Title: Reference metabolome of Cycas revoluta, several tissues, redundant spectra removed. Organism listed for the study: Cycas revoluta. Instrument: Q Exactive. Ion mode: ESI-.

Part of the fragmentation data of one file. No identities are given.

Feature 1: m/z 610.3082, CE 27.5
strong (>30%): 61.988

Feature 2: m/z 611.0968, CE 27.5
strong (>30%): 53.788 56.850 66.534 76.444 78.959 98.042 143.471 149.590 338.558

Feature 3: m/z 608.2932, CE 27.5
strong (>30%): 61.988

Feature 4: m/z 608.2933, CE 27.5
strong (>30%): 61.988

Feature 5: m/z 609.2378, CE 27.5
strong (>30%): 116.929
medium (5-30%): 99.926

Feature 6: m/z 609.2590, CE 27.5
strong (>30%): 80.965 609.260
medium (5-30%): 61.988 71.014 78.986 79.957 94.981 122.976 134.976 148.992 152.986 164.986 225.008
weak (<5%): 85.029 101.024 106.981 125.024 182.997 206.998 299.045

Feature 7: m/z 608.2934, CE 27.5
strong (>30%): 61.988

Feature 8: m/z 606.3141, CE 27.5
strong (>30%): 61.988

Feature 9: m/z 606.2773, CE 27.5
strong (>30%): 61.988

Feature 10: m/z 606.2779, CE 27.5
strong (>30%): 61.988

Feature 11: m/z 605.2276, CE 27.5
strong (>30%): 116.928
medium (5-30%): 99.926 116.972

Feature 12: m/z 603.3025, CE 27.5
strong (>30%): 88.988
medium (5-30%): 60.993 89.024

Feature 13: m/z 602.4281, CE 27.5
strong (>30%): 61.988

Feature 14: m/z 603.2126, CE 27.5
strong (>30%): 116.929
medium (5-30%): 99.926 116.973

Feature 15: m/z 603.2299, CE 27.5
strong (>30%): 121.030 209.046

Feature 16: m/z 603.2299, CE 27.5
strong (>30%): 121.030 209.046

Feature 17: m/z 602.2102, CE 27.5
strong (>30%): 61.988

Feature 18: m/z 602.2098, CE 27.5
strong (>30%): 61.988

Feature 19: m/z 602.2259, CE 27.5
strong (>30%): 61.988
weak (<5%): 269.131

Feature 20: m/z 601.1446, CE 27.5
strong (>30%): 96.960

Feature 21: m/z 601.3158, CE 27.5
strong (>30%): 78.959 152.996 209.119 281.176 555.338
medium (5-30%): 61.988 64.895 65.916 66.884 66.988 219.050

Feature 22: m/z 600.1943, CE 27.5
strong (>30%): 61.988

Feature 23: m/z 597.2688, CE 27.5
strong (>30%): 253.094 307.191
medium (5-30%): 54.050 59.014 132.940

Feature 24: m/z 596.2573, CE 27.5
strong (>30%): 61.988
medium (5-30%): 59.014

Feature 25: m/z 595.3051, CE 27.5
strong (>30%): 61.988
medium (5-30%): 64.739 66.397 72.862 85.796 183.403 256.504 322.478 378.414

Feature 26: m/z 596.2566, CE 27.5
strong (>30%): 61.988

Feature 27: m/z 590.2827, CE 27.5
strong (>30%): 61.988

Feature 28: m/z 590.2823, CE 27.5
strong (>30%): 61.988

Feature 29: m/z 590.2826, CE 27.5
strong (>30%): 61.988

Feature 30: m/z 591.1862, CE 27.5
strong (>30%): 136.017 151.040 271.098 555.209
medium (5-30%): 134.038 149.061 152.048 241.051 256.074
weak (<5%): 59.014 96.960 167.071

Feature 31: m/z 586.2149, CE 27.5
strong (>30%): 61.988

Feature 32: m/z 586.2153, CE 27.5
strong (>30%): 61.988

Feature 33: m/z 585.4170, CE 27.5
strong (>30%): 311.223
medium (5-30%): 165.129 181.124 291.197 293.212 567.409

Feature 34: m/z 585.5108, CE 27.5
strong (>30%): 255.233

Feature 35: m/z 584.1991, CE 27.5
strong (>30%): 61.988

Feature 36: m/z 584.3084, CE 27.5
strong (>30%): 61.988

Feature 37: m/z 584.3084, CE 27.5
strong (>30%): 61.988

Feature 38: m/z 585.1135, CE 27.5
strong (>30%): 96.960

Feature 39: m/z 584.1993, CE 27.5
strong (>30%): 61.988
weak (<5%): 59.014

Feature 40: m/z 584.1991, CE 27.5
strong (>30%): 61.988
weak (<5%): 59.014
